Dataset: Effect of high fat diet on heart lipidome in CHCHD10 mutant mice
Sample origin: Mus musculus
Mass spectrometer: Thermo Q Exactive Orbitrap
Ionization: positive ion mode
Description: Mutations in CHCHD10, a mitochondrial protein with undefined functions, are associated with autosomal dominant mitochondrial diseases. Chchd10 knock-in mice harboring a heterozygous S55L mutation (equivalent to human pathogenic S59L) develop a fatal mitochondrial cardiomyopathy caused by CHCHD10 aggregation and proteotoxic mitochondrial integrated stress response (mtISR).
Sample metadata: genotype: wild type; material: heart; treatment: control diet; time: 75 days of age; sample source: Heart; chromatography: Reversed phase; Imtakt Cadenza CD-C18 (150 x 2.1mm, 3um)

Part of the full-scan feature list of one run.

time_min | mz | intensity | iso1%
24.38 | 908.806 | 3.1e6 | -
24.38 | 870.753 | 2.1e6 | -
24.38 | 897.770 | 2.0e6 | -
24.38 | 893.755 | 1.9e6 | 76
24.38 | 844.737 | 1.8e6 | -
24.38 | 867.741 | 1.7e6 | -
24.38 | 968.860 | 1.2e6 | -
24.38 | 563.502 | 1.1e6 | -
24.38 | 983.801 | 8.6e5 | -
24.40 | 906.790 | 2.7e6 | -
24.40 | 531.407 | 1.9e6 | -
24.40 | 812.654 | 1.9e6 | 78
24.40 | 1036.923 | 1.9e6 | -
24.40 | 1030.875 | 1.7e6 | -
24.40 | 966.845 | 1.4e6 | -
24.40 | 372.319 | 1.0e6 | -
24.40 | 764.573 | 9.4e5 | -
24.42 | 940.830 | 4.3e6 | 82
24.42 | 599.502 | 3.1e6 | -
24.42 | 964.831 | 2.0e6 | 66
24.44 | 923.744 | 3.3e6 | -
24.46 | 998.907 | 2.5e6 | -
24.52 | 549.487 | 4.2e6 | -
24.52 | 1013.927 | 3.6e6 | -
24.52 | 834.762 | 3.0e6 | -
24.54 | 860.776 | 5.4e6 | -
24.56 | 851.856 | 4.5e6 | -
24.56 | 881.815 | 3.0e6 | -
24.58 | 715.620 | 5.5e6 | -
24.58 | 908.810 | 3.7e6 | 88
24.58 | 1012.923 | 3.6e6 | -
24.60 | 859.773 | 4.9e6 | -
24.60 | 897.729 | 3.8e6 | -
24.62 | 963.904 | 3.4e6 | -
24.62 | 602.522 | 3.2e6 | -
24.62 | 998.907 | 2.2e6 | -
24.64 | 893.831 | 5.7e6 | -
24.64 | 933.788 | 3.0e6 | 44
24.64 | 576.506 | 2.8e6 | -
24.64 | 1005.865 | 2.0e6 | -
24.64 | 829.725 | 1.6e6 | -
24.66 | 894.846 | 5.0e6 | -
24.66 | 923.744 | 2.3e6 | 38
24.66 | 872.720 | 1.6e6 | -
24.66 | 1038.938 | 8.6e5 | -
24.68 | 884.805 | 4.4e6 | 61
24.68 | 925.804 | 2.9e6 | -
24.68 | 922.785 | 2.6e6 | -
24.68 | 898.734 | 2.3e6 | -
24.70 | 858.788 | 3.3e6 | 40
24.70 | 832.774 | 2.2e6 | 81
24.70 | 844.739 | 8.4e5 | -
24.72 | 950.814 | 3.0e6 | 92
24.72 | 959.801 | 2.4e6 | 43
24.72 | 870.755 | 1.5e6 | 46
24.72 | 921.788 | 1.4e6 | -
24.72 | 863.788 | 1.4e6 | -
24.72 | 869.755 | 1.3e6 | -
24.72 | 949.802 | 1.0e6 | -
24.72 | 591.534 | 9.5e5 | -
24.72 | 837.771 | 9.0e5 | -
24.72 | 985.819 | 8.9e5 | -
24.72 | 810.752 | 8.6e5 | -
24.72 | 976.830 | 7.9e5 | 78
24.72 | 806.759 | 7.3e5 | -
24.74 | 794.723 | 2.5e6 | -
24.74 | 1032.892 | 2.2e6 | 67
24.74 | 896.771 | 2.1e6 | -
24.74 | 895.769 | 1.8e6 | -
24.74 | 716.629 | 9.6e5 | -
24.74 | 1030.878 | 7.7e5 | -
24.74 | 834.753 | 4.8e5 | -
24.76 | 968.861 | 2.0e6 | -
24.76 | 853.727 | 1.8e6 | 54
24.76 | 797.740 | 1.4e6 | -
24.76 | 372.319 | 1.3e6 | -
24.76 | 966.847 | 8.9e5 | -
24.76 | 831.801 | 7.2e5 | -
24.76 | 845.740 | 6.4e5 | -
24.78 | 834.789 | 3.8e6 | 77
24.78 | 563.539 | 9.5e5 | -
24.80 | 810.599 | 4.6e6 | -
24.80 | 792.552 | 4.5e6 | -
24.80 | 834.600 | 4.0e6 | 52
24.80 | 812.655 | 3.4e6 | -
24.80 | 599.502 | 3.3e6 | 35
24.80 | 806.567 | 3.1e6 | -
24.80 | 760.582 | 3.0e6 | -
24.80 | 886.822 | 3.0e6 | 66
24.80 | 808.773 | 2.7e6 | 65
24.80 | 788.615 | 2.5e6 | -
24.80 | 948.801 | 2.0e6 | -
24.80 | 951.777 | 1.8e6 | -
24.80 | 923.787 | 1.7e6 | -
24.80 | 994.875 | 1.4e6 | -
24.80 | 897.772 | 1.4e6 | -
24.80 | 794.564 | 9.3e5 | -
24.82 | 927.765 | 1.2e6 | -
24.84 | 631.565 | 5.0e6 | 45
24.84 | 371.315 | 4.4e6 | -
